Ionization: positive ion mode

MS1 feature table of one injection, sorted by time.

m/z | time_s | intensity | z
130.976 | 504 | 3.6e1 | -
171.999 | 504 | 1.3e1 | -
111.521 | 505 | 1.0e1 | -
114.976 | 505 | 9.1e0 | -
113.021 | 505 | 7.1e0 | -
100.513 | 505 | 2.2e1 | -
110.524 | 505 | 4.5e0 | -
201.014 | 506 | 3.8e1 | -
186.966 | 506 | 3.7e1 | -
185.996 | 506 | 1.6e1 | -
129.967 | 506 | 5.3e0 | -
213.912 | 506 | 3.0e0 | -
158.012 | 507 | 1.3e1 | -
182.992 | 507 | 4.0e1 | -
112.523 | 507 | 9.1e0 | -
112.964 | 508 | 1.5e1 | -
156.966 | 508 | 7.1e0 | -
256.922 | 508 | 4.1e0 | -
115.968 | 508 | 1.6e1 | -
170.977 | 508 | 4.1e0 | -
184.984 | 509 | 1.3e1 | -
159.975 | 509 | 1.0e1 | -
100.018 | 509 | 6.1e0 | -
184.001 | 510 | 4.9e0 | -
128.034 | 510 | 4.1e0 | -
140.001 | 510 | 1.5e1 | -
149.962 | 510 | 7.1e0 | -
275.910 | 510 | 6.1e0 | -
102.092 | 511 | 2.0e1 | -
111.526 | 512 | 1.9e1 | -
169.986 | 512 | 1.8e1 | -
140.960 | 512 | 4.3e0 | -
144.998 | 512 | 4.1e0 | -
112.518 | 513 | 8.1e0 | -
258.896 | 513 | 9.1e0 | -
113.017 | 513 | 6.1e0 | -
115.968 | 514 | 1.6e1 | -
138.976 | 514 | 4.1e0 | -
107.075 | 515 | 5.1e0 | -
159.975 | 516 | 1.4e1 | -
242.898 | 517 | 6.1e0 | -
102.035 | 517 | 6.1e0 | -
241.891 | 517 | 2.0e1 | -
147.980 | 517 | 1.1e1 | -
130.018 | 517 | 8.1e0 | -
114.971 | 517 | 7.1e0 | -
102.513 | 517 | 4.1e0 | -
101.076 | 518 | 6.1e0 | -
149.035 | 518 | 5.1e0 | -
201.017 | 519 | 3.4e1 | -
185.997 | 519 | 1.6e1 | -
143.043 | 519 | 6.1e0 | -
149.950 | 519 | 6.1e0 | -
112.960 | 520 | 1.0e1 | -
114.975 | 520 | 9.1e0 | -
100.512 | 521 | 2.0e1 | -
142.969 | 522 | 1.1e1 | -
171.992 | 522 | 9.1e0 | -
110.522 | 522 | 7.1e0 | -
108.963 | 522 | 4.1e0 | -
155.003 | 523 | 4.1e1 | -
213.895 | 523 | 7.1e0 | -
204.977 | 523 | 6.1e0 | -
185.989 | 524 | 1.9e1 | -
144.989 | 524 | 5.2e0 | -
158.009 | 524 | 1.4e1 | -
145.973 | 524 | 5.1e0 | -
110.527 | 525 | 7.4e0 | -
113.024 | 525 | 7.4e0 | -
102.131 | 525 | 4.6e0 | -
102.040 | 525 | 7.1e0 | -
140.995 | 526 | 5.1e0 | -
176.988 | 526 | 4.1e0 | -
182.989 | 526 | 3.5e1 | -
179.002 | 526 | 6.1e0 | -
201.013 | 527 | 2.7e1 | -
102.096 | 528 | 1.9e1 | -
172.004 | 528 | 1.2e1 | -
141.000 | 528 | 7.1e0 | -
242.888 | 529 | 4.1e0 | -
158.008 | 529 | 1.1e1 | -
100.015 | 529 | 6.1e0 | -
115.970 | 530 | 2.2e1 | -
100.516 | 530 | 1.7e1 | -
155.006 | 531 | 3.9e1 | -
112.524 | 531 | 9.1e0 | -
113.019 | 531 | 8.3e0 | -
153.018 | 532 | 7.1e0 | -
117.972 | 532 | 6.1e0 | -
111.522 | 532 | 1.5e1 | -
165.994 | 532 | 8.1e0 | -
176.978 | 532 | 5.1e0 | -
184.993 | 533 | 1.4e1 | -
102.509 | 533 | 4.1e0 | -
143.965 | 534 | 1.8e1 | -
111.527 | 534 | 1.4e1 | -
160.972 | 534 | 4.1e0 | -
155.001 | 535 | 4.1e1 | -
112.960 | 535 | 1.5e1 | -
182.988 | 535 | 3.1e1 | -
142.967 | 536 | 1.4e1 | -
102.042 | 536 | 4.1e0 | -
109.026 | 536 | 4.1e0 | -
125.969 | 536 | 6.1e0 | -
130.017 | 536 | 5.1e0 | -
169.990 | 537 | 1.4e1 | -
112.520 | 537 | 1.2e1 | -
156.971 | 537 | 6.1e0 | -
185.987 | 538 | 2.3e1 | -
171.993 | 538 | 9.1e0 | -
201.016 | 539 | 3.5e1 | -
110.022 | 539 | 3.4e1 | -
158.010 | 539 | 9.1e0 | -
102.096 | 539 | 2.2e1 | -
425.150 | 539 | 1.2e1 | -
199.994 | 539 | 5.1e0 | -
147.973 | 540 | 7.1e0 | -
186.970 | 540 | 3.5e1 | -
486.105 | 540 | 1.9e1 | -
236.954 | 540 | 6.9e0 | -
110.523 | 540 | 5.1e0 | -
155.005 | 541 | 3.8e1 | -
117.965 | 541 | 1.2e1 | -
474.269 | 542 | 3.4e1 | -
141.001 | 542 | 8.0e0 | -
121.065 | 542 | 2.4e1 | -
111.987 | 542 | 1.4e1 | -
156.999 | 542 | 4.1e0 | -
105.074 | 543 | 4.4e1 | -
121.072 | 543 | 2.6e1 | -
369.177 | 543 | 1.4e1 | -
112.967 | 543 | 1.4e1 | -
128.959 | 543 | 3.8e1 | -
466.231 | 543 | 2.9e1 | -
102.098 | 543 | 2.4e1 | -
400.219 | 543 | 4.1e0 | -
111.990 | 544 | 2.0e1 | -
186.964 | 544 | 3.7e1 | -
111.523 | 544 | 1.9e1 | -
288.299 | 545 | 7.1e0 | -
391.303 | 545 | 4.1e0 | -
404.221 | 545 | 2.1e1 | -
474.268 | 546 | 3.3e1 | -
159.976 | 547 | 1.2e1 | -
113.021 | 547 | 1.7e1 | -
184.988 | 548 | 1.8e1 | -
149.026 | 548 | 7.1e0 | -
100.012 | 548 | 5.1e0 | -
128.957 | 549 | 4.2e1 | -
241.895 | 549 | 2.4e1 | -
111.526 | 549 | 1.5e1 | -
303.885 | 549 | 1.1e1 | -
102.512 | 549 | 4.5e0 | -
117.939 | 549 | 4.1e0 | -
369.187 | 550 | 8.1e0 | -
125.974 | 550 | 7.1e0 | -
130.975 | 551 | 3.9e1 | -
100.512 | 551 | 2.4e1 | -
102.093 | 551 | 2.3e1 | -
419.241 | 551 | 2.2e1 | -
127.972 | 551 | 6.1e0 | -
149.965 | 551 | 6.1e0 | -
489.114 | 551 | 5.1e0 | -
138.001 | 551 | 4.7e0 | -
121.072 | 551 | 1.4e1 | -
100.018 | 551 | 7.1e0 | -
102.017 | 551 | 5.1e0 | -
201.014 | 552 | 3.5e1 | -
115.972 | 552 | 2.0e1 | -
169.983 | 552 | 1.6e1 | -
155.002 | 553 | 3.8e1 | -
102.039 | 553 | 5.4e0 | -
241.891 | 553 | 1.5e1 | -
262.869 | 553 | 4.1e0 | -
141.000 | 554 | 9.1e0 | -
130.972 | 555 | 3.6e1 | -
466.227 | 555 | 2.4e1 | -
101.079 | 555 | 1.0e1 | -
139.989 | 555 | 2.9e1 | -
256.910 | 555 | 4.1e0 | -
419.234 | 556 | 2.0e1 | -
102.096 | 556 | 1.7e1 | -
128.961 | 556 | 3.1e1 | -
474.267 | 556 | 3.0e1 | -
155.981 | 556 | 5.6e0 | -
245.888 | 556 | 3.0e0 | -
117.968 | 557 | 8.1e0 | -
288.302 | 557 | 7.1e0 | -
208.953 | 557 | 4.1e0 | -
111.522 | 558 | 1.5e1 | -
113.022 | 558 | 9.1e0 | -
130.011 | 558 | 6.1e0 | -
110.524 | 558 | 8.1e0 | -
143.963 | 559 | 2.2e1 | -
186.967 | 559 | 4.1e1 | -
143.969 | 559 | 1.6e1 | -
144.989 | 559 | 4.1e0 | -
111.987 | 560 | 2.1e1 | -
101.082 | 560 | 5.1e0 | -
182.993 | 561 | 3.5e1 | -
